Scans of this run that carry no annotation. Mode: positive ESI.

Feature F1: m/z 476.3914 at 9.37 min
#mz | RelativeIntensity
129.0998 | 32
147.9896 | 24
171.0095 | 21
171.1474 | 24
216.9189 | 19
226.2153 | 24
247.0122 | 27
266.1193 | 30
283.2483 | 26
309.1440 | 31
340.7260 | 27
340.9903 | 19
360.3105 | 19
361.3075 | 23
373.2097 | 19
418.1736 | 19
432.3479 | 19
435.4400 | 19
459.2680 | 19
473.3494 | 21
474.4141 | 23
476.3846 | 100

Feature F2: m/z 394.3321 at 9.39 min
#mz | RelativeIntensity
90.9726 | 17
102.0624 | 19
134.9933 | 15
168.0922 | 13
173.1300 | 14
197.1587 | 12
223.8713 | 14
226.9464 | 44
234.2152 | 12
260.8817 | 14
266.2429 | 18
267.7209 | 13
281.2178 | 12
291.2647 | 14
323.2471 | 14
346.7938 | 13
347.7719 | 13
350.3460 | 14
351.3180 | 14
377.3187 | 15
392.3460 | 28
394.3362 | 100

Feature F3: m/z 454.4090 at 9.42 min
#mz | RelativeIntensity
80.9472 | 9
101.0565 | 9
171.0225 | 10
198.1784 | 24
216.1873 | 15
217.1956 | 10
226.2077 | 100
227.2129 | 26
244.2201 | 63
244.2887 | 13
245.2220 | 10
254.2363 | 17
255.2507 | 8
256.2173 | 8
272.2457 | 12
272.2909 | 12
282.2696 | 10
382.2745 | 9
393.3583 | 14
406.3921 | 11
417.2145 | 9
426.1882 | 9

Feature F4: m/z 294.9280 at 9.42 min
#mz | RelativeIntensity
81.0690 | 30
90.9722 | 69
133.1010 | 25
138.0898 | 22
158.0145 | 24
158.9622 | 27
184.1589 | 19
197.1584 | 27
223.1308 | 15
226.9433 | 100
227.9348 | 16
228.9415 | 25
237.1021 | 21
250.8862 | 32
265.2507 | 16
266.2522 | 17
267.1418 | 19
273.9798 | 16
277.1944 | 28
279.2039 | 20
293.0790 | 20
293.1199 | 20

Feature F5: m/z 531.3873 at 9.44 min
#mz | RelativeIntensity
85.0980 | 7
89.0204 | 8
97.0981 | 28
100.1292 | 8
104.9965 | 60
106.0001 | 14
106.9901 | 12
111.1122 | 19
113.1296 | 18
123.0070 | 18
143.0444 | 13
159.0057 | 7
177.0196 | 8
188.0264 | 8
226.9484 | 10
273.1816 | 17
291.1874 | 19
294.1862 | 14
345.1944 | 43
346.2093 | 14
516.4533 | 10
531.3887 | 100

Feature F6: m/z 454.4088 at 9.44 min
#mz | RelativeIntensity
90.9706 | 15
132.9840 | 18
158.9555 | 15
169.0470 | 16
184.1697 | 18
198.1198 | 24
198.1758 | 69
210.1080 | 17
216.1905 | 41
217.1988 | 17
221.1366 | 12
226.2098 | 100
244.2189 | 37
254.2342 | 24
272.2408 | 13
282.2653 | 21
301.1803 | 16
338.3446 | 12
394.2934 | 15
435.3195 | 13
451.7996 | 14
454.4051 | 34

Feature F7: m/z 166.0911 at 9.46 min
#mz | RelativeIntensity
80.9471 | 6
101.9235 | 4
123.9357 | 5
124.0822 | 54
124.1327 | 2
125.0658 | 12
125.0847 | 8
148.0836 | 5
149.9354 | 5
151.0842 | 5
166.0914 | 100

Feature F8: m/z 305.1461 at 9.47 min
#mz | RelativeIntensity
181.9609 | 1
212.0834 | 4
227.0109 | 2
235.1281 | 7
238.9020 | 7
245.1871 | 7
282.8797 | 5
303.1387 | 4
305.1471 | 100

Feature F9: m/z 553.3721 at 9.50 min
#mz | RelativeIntensity
114.0957 | 25
216.9130 | 29
237.2070 | 15
263.1963 | 16
285.1664 | 15
287.1641 | 14
313.1705 | 43
385.1461 | 14
417.0373 | 14
440.3256 | 16
479.3651 | 14
506.4467 | 17
516.3513 | 18
531.9267 | 29
537.4217 | 14
537.5033 | 22
550.6098 | 26
550.6828 | 16
551.1951 | 22
551.3520 | 17
551.6099 | 30
553.3713 | 100

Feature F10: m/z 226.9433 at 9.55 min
#mz | RelativeIntensity
90.9736 | 100
90.9862 | 20
99.1370 | 17
99.9622 | 9
125.9114 | 20
143.9542 | 14
158.9579 | 56
158.9781 | 7
159.2063 | 7
160.8739 | 11
161.9662 | 21
166.0541 | 16
167.0753 | 10
168.0662 | 18
169.1039 | 13
175.1394 | 10
181.0212 | 4
184.9774 | 14
185.1072 | 19
200.1005 | 12
211.1353 | 13

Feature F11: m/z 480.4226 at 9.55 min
#mz | RelativeIntensity
101.0565 | 8
137.1290 | 8
174.0177 | 8
198.1871 | 7
216.1889 | 7
226.2093 | 100
226.9491 | 9
227.2135 | 32
228.2141 | 17
244.2194 | 29
254.2322 | 10
255.2428 | 9
264.2673 | 7
272.2503 | 8
280.1017 | 7
280.1583 | 9
280.2481 | 7
285.2661 | 8
347.0452 | 8
358.1362 | 8
399.9193 | 8
478.3455 | 10

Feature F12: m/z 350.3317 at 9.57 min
#mz | RelativeIntensity
80.9423 | 6
90.9713 | 7
111.1137 | 6
127.1151 | 7
139.1087 | 6
143.0808 | 6
149.1341 | 7
196.2030 | 8
206.1880 | 5
216.9184 | 6
226.9487 | 6
236.9196 | 8
252.2213 | 5
257.0243 | 5
283.0957 | 6
303.2972 | 5
308.3259 | 7
311.1132 | 5
333.3112 | 6
334.3221 | 7
347.1839 | 5
350.3301 | 100

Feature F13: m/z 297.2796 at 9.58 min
#mz | RelativeIntensity
75.0421 | 45
96.0831 | 46
111.1190 | 69
125.1235 | 48
161.0171 | 83
162.9110 | 45
174.0054 | 33
175.0981 | 40
179.1730 | 33
184.2003 | 66
184.8825 | 100
185.1652 | 47
207.1083 | 47
212.2297 | 70
223.0369 | 40
227.9480 | 39
228.9938 | 48
229.0690 | 48
231.0321 | 61
253.2200 | 52
256.2663 | 40
272.0003 | 57

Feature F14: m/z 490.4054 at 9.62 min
#mz | RelativeIntensity
90.9766 | 10
129.1019 | 14
150.9677 | 12
158.9544 | 13
180.1321 | 15
184.8888 | 9
206.8935 | 14
217.9119 | 12
226.9410 | 9
248.1861 | 14
265.1740 | 9
270.9648 | 10
294.9209 | 9
347.1056 | 9
354.0031 | 13
355.0588 | 10
378.8125 | 9
401.3373 | 10
429.3807 | 10
433.2247 | 11
488.3613 | 10
490.4073 | 100

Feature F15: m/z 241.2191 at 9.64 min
#mz | RelativeIntensity
90.9710 | 15
106.9464 | 16
107.9624 | 11
111.1148 | 15
183.0499 | 12
198.2132 | 13
201.0673 | 12
201.1011 | 13
211.2027 | 16
217.0004 | 16
241.2210 | 100

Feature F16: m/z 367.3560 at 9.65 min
#mz | RelativeIntensity
95.0782 | 11
99.1177 | 14
112.0809 | 14
142.1548 | 11
159.9606 | 11
161.0941 | 19
199.9625 | 14
217.1264 | 12
227.8669 | 16
251.2119 | 16
256.2090 | 12
258.2945 | 15
280.2461 | 14
299.0052 | 15
320.0983 | 11
323.2934 | 11
349.1834 | 14
350.3279 | 15
365.1197 | 14
365.3367 | 12
365.6719 | 17
367.3561 | 100

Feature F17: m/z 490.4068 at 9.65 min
#mz | RelativeIntensity
133.0856 | 23
155.0453 | 25
158.9573 | 27
169.1202 | 26
216.9151 | 32
217.9181 | 28
224.0734 | 55
226.2163 | 41
226.9418 | 39
252.8784 | 27
268.1482 | 28
283.9661 | 26
287.1544 | 24
291.0181 | 26
323.1862 | 26
353.0392 | 27
354.0448 | 28
376.3059 | 27
464.7829 | 23
487.3158 | 29
488.3289 | 50
490.4059 | 100

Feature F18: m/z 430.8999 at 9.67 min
#mz | RelativeIntensity
90.9748 | 86
100.0164 | 30
158.9589 | 100
226.1027 | 28
226.9460 | 82
227.0843 | 28
228.0831 | 23
275.9526 | 24
294.9623 | 25
295.9396 | 26
306.1570 | 45
363.9214 | 30
365.1285 | 31
371.1479 | 50
384.3355 | 38
387.2252 | 25
401.3459 | 46
413.1978 | 33
415.1156 | 29
416.2668 | 25
429.2683 | 95
429.3093 | 40

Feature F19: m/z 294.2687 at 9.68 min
#mz | RelativeIntensity
90.9726 | 100
107.9604 | 14
121.0977 | 18
124.8590 | 12
158.9606 | 93
178.9974 | 12
181.0943 | 14
182.8886 | 14
213.1227 | 13
223.1498 | 15
225.0635 | 16
226.9456 | 62
227.9510 | 11
248.1677 | 9
265.2455 | 15
274.0897 | 8
276.1078 | 6
277.1461 | 14
294.2709 | 58

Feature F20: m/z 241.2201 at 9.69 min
#mz | RelativeIntensity
106.9464 | 47
160.9679 | 13
166.1036 | 22
180.0923 | 23
181.1906 | 29
184.9701 | 7
224.1071 | 10
241.2188 | 100

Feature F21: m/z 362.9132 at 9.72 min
#mz | RelativeIntensity
90.9728 | 55
98.0948 | 28
124.0824 | 19
148.9299 | 35
155.1094 | 26
158.9587 | 47
204.1288 | 21
226.9465 | 100
227.0959 | 19
227.1528 | 24
236.9773 | 19
243.0914 | 22
251.1169 | 22
281.2983 | 25
289.0909 | 21
291.1363 | 19
296.0999 | 16
300.8019 | 17
320.3290 | 20
334.1968 | 21
361.1386 | 91
361.1993 | 28

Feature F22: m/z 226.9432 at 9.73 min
#mz | RelativeIntensity
90.8986 | 16
90.9731 | 100
91.0275 | 4
91.9269 | 6
91.9784 | 11
98.0670 | 6
117.9736 | 7
127.0809 | 15
142.0570 | 13
156.0463 | 9
158.9599 | 32
159.9372 | 6
161.9575 | 8
175.1368 | 14
181.9667 | 5
204.0146 | 12
225.1937 | 9

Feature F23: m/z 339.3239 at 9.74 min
#mz | RelativeIntensity
75.0400 | 29
98.9748 | 21
111.1122 | 23
125.1273 | 25
139.1080 | 23
142.1518 | 28
149.1140 | 21
154.1546 | 21
197.2171 | 24
203.1437 | 24
241.2159 | 21
269.2550 | 22
270.2084 | 25
280.1450 | 33
282.1551 | 21
295.2888 | 26
297.3250 | 29
311.1538 | 32
322.2632 | 24
337.0845 | 25
337.2924 | 21
339.3242 | 100

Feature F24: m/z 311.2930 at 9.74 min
#mz | RelativeIntensity
96.9323 | 4
107.9619 | 41
112.9324 | 4
138.0315 | 4
142.9343 | 52
157.1285 | 41
158.9606 | 52
169.0936 | 44
172.1006 | 36
174.9264 | 31
175.9402 | 22
184.8882 | 38
226.9466 | 24
241.9946 | 28
243.9408 | 40
250.1184 | 39
252.8678 | 37
267.1646 | 21
268.2479 | 11
309.2699 | 31
309.7840 | 14
311.2946 | 100

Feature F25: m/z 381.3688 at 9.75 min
#mz | RelativeIntensity
95.0822 | 37
97.0983 | 48
107.9640 | 36
124.0820 | 42
125.0251 | 39
125.1296 | 62
155.1164 | 39
172.1632 | 43
179.1775 | 46
182.1464 | 41
242.9141 | 35
245.0164 | 40
247.2341 | 40
293.1778 | 36
321.2860 | 48
334.2891 | 45
336.3072 | 39
339.1425 | 36
348.2759 | 98
363.2921 | 39
379.1707 | 66
381.3729 | 100

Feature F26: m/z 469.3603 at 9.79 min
#mz | RelativeIntensity
90.9743 | 17
129.0968 | 18
134.0683 | 19
136.0020 | 15
205.1433 | 16
211.0917 | 23
216.9039 | 18
243.1029 | 20
265.1372 | 15
270.2539 | 15
270.9669 | 15
287.1662 | 34
305.1750 | 22
379.3489 | 21
431.3751 | 21
435.1118 | 18
435.3566 | 16
466.3632 | 27
467.3549 | 33
467.3861 | 23
467.7682 | 15
469.3616 | 100

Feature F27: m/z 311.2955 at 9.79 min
#mz | RelativeIntensity
90.9724 | 14
97.0986 | 39
106.9499 | 21
107.9639 | 14
151.1186 | 16
158.9629 | 15
169.0314 | 17
174.9327 | 12
177.0414 | 21
184.8826 | 17
195.0756 | 12
207.1243 | 14
226.9496 | 12
227.0890 | 23
242.9231 | 13
248.1005 | 16
251.1317 | 13
267.1416 | 16
271.1567 | 17
309.1682 | 16
309.2844 | 27
311.2943 | 100

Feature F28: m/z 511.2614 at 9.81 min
#mz | RelativeIntensity
96.0865 | 14
104.9709 | 18
142.9335 | 93
143.9422 | 14
149.1187 | 15
158.9579 | 17
174.0045 | 16
226.9432 | 14
233.7919 | 13
240.9502 | 15
272.7961 | 16
287.1661 | 26
294.9948 | 18
308.8886 | 20
309.0039 | 17
385.9955 | 17
469.3615 | 100
470.3617 | 45
486.3004 | 18
507.7070 | 17
509.1685 | 14
509.4870 | 20

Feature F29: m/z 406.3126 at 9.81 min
#mz | RelativeIntensity
80.9454 | 19
108.0362 | 22
134.9980 | 33
194.0690 | 21
195.1173 | 20
211.1784 | 17
224.0642 | 16
238.1255 | 16
264.1087 | 14
268.9612 | 16
285.2121 | 27
291.1114 | 15
295.0084 | 15
316.2523 | 23
337.1131 | 15
339.0359 | 22
360.3062 | 42
361.3033 | 17
366.3888 | 18
374.3009 | 17
391.2867 | 18
406.3131 | 100

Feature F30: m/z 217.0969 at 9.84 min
#mz | RelativeIntensity
80.9459 | 67
82.9424 | 20
90.9697 | 15
111.1100 | 17
123.0807 | 19
148.9269 | 14
169.1658 | 4
176.1009 | 11
177.1076 | 18
204.0883 | 13
217.0966 | 100

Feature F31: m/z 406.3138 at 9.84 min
#mz | RelativeIntensity
144.1068 | 12
177.0943 | 11
189.0992 | 22
195.1117 | 14
218.9100 | 15
219.1733 | 15
222.1695 | 17
225.9669 | 11
255.0505 | 12
267.2326 | 12
268.9579 | 11
281.0872 | 12
290.9656 | 12
297.2459 | 15
298.8626 | 14
349.1258 | 14
358.2111 | 14
360.3016 | 11
361.3187 | 12
362.2298 | 17
377.2106 | 16
406.3127 | 100

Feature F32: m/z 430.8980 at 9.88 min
#mz | RelativeIntensity
90.9711 | 27
155.0519 | 11
158.9568 | 45
218.0460 | 13
224.9579 | 9
226.9440 | 100
227.9484 | 9
253.0256 | 10
293.0891 | 9
294.9303 | 11
295.0733 | 10
328.1895 | 11
342.9606 | 8
357.1696 | 11
362.9236 | 9
371.1497 | 8
378.2617 | 12
387.2074 | 10
387.3130 | 8
428.2878 | 9
429.2642 | 34
429.3044 | 22

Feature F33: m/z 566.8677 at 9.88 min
#mz | RelativeIntensity
90.9745 | 38
158.9588 | 96
164.9184 | 69
184.8880 | 37
226.9436 | 94
233.8710 | 33
262.0611 | 38
267.0864 | 31
283.1309 | 31
294.9311 | 77
311.1851 | 39
349.3301 | 38
362.9149 | 55
421.2279 | 48
430.8912 | 100
431.8997 | 56
498.8981 | 41
511.4051 | 36
543.6536 | 54
563.5381 | 31
564.2086 | 36
566.8704 | 38

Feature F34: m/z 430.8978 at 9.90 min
#mz | RelativeIntensity
90.9716 | 18
90.9971 | 7
158.9568 | 26
221.1277 | 7
226.9435 | 100
235.0918 | 6
241.2126 | 5
261.2474 | 9
290.1151 | 6
293.0755 | 6
294.9198 | 9
301.1009 | 8
312.2697 | 5
315.9342 | 6
318.8528 | 7
362.9172 | 5
411.8630 | 6
415.2389 | 5
428.1233 | 6
428.3660 | 7
429.2667 | 20
429.2970 | 20

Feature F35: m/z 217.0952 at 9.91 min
#mz | RelativeIntensity
80.9434 | 57
90.9708 | 53
127.0494 | 66
128.0396 | 64
158.9580 | 47
173.1009 | 52
175.1156 | 49
185.0908 | 69
186.1174 | 50
190.1094 | 20
199.1677 | 14
200.0694 | 45
215.0735 | 11
217.0927 | 100

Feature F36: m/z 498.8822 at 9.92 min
#mz | RelativeIntensity
89.0541 | 10
130.0836 | 9
158.9588 | 33
160.9696 | 8
184.8772 | 8
219.1660 | 9
226.9430 | 100
227.9454 | 9
228.9444 | 9
240.9626 | 10
250.8703 | 8
268.8406 | 8
294.9342 | 12
324.8628 | 11
341.2507 | 10
362.9103 | 34
362.9576 | 11
366.2519 | 9
430.8966 | 23
492.2682 | 13
492.3299 | 10
497.2796 | 11

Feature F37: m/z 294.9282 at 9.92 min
#mz | RelativeIntensity
83.9183 | 6
90.9732 | 49
120.8871 | 9
129.0991 | 12
135.1502 | 10
153.1589 | 11
158.9574 | 94
212.1069 | 7
213.1012 | 7
217.1984 | 6
220.2033 | 6
226.9431 | 100
226.9722 | 8
227.9502 | 9
228.9414 | 10
236.1050 | 15
254.1306 | 7
265.2388 | 12
266.2456 | 10
293.0891 | 9
293.2559 | 5

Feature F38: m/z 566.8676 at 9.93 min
#mz | RelativeIntensity
80.9437 | 8
90.9718 | 20
97.1065 | 13
124.0818 | 13
124.1351 | 7
144.0734 | 9
155.0494 | 9
158.9573 | 31
161.0201 | 8
166.0847 | 9
226.9430 | 100
227.9498 | 11
228.9489 | 8
228.9985 | 8
229.7422 | 8
268.1370 | 8
294.9286 | 22
306.8932 | 7
362.9154 | 38
430.9005 | 47
500.9385 | 8
564.5676 | 9

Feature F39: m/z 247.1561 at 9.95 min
#mz | RelativeIntensity
115.9674 | 4
124.0825 | 100
125.0717 | 6
125.0860 | 4
134.0706 | 4
143.0872 | 5
147.0429 | 6
148.0830 | 8
187.0761 | 4
188.9817 | 5
189.1075 | 4
190.0880 | 6
206.1344 | 7
207.1129 | 4
230.1281 | 4
231.0973 | 4
247.1588 | 33

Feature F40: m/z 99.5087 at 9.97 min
#mz | RelativeIntensity
74.9379 | 9
79.0001 | 8
82.0101 | 9
87.0025 | 8
88.0011 | 85
88.0197 | 23
88.9990 | 14
91.0066 | 7
92.9438 | 10
97.0058 | 100
97.1320 | 6
98.0031 | 27

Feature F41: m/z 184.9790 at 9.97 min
#mz | RelativeIntensity
98.9580 | 12
99.9655 | 24
100.9612 | 6
114.9525 | 10
116.9678 | 30
117.9762 | 62
118.9783 | 9
119.9724 | 16
125.9812 | 17
126.9638 | 12
127.9705 | 24
139.9848 | 7
140.9915 | 10
143.9541 | 57
144.9543 | 14
145.9474 | 9
148.0814 | 8
161.9637 | 100
163.9565 | 14
165.1071 | 8
179.9722 | 28
184.9821 | 14

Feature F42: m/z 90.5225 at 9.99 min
#mz | RelativeIntensity
79.0146 | 46
81.0313 | 6
86.9998 | 18
87.9994 | 5
88.0197 | 100
89.0223 | 5

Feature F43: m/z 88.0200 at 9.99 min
#mz | RelativeIntensity
79.9895 | 37
85.0000 | 100
86.0001 | 68

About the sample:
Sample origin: Homo sapiens
Mass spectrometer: maXis
Preparation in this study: Skin swabs extracted; C18 reversed-phase LC-MS/MS, positive mode, maXis qTOF.
This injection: material: skin swab; method: C18 reversed-phase, positive mode, maXis
Data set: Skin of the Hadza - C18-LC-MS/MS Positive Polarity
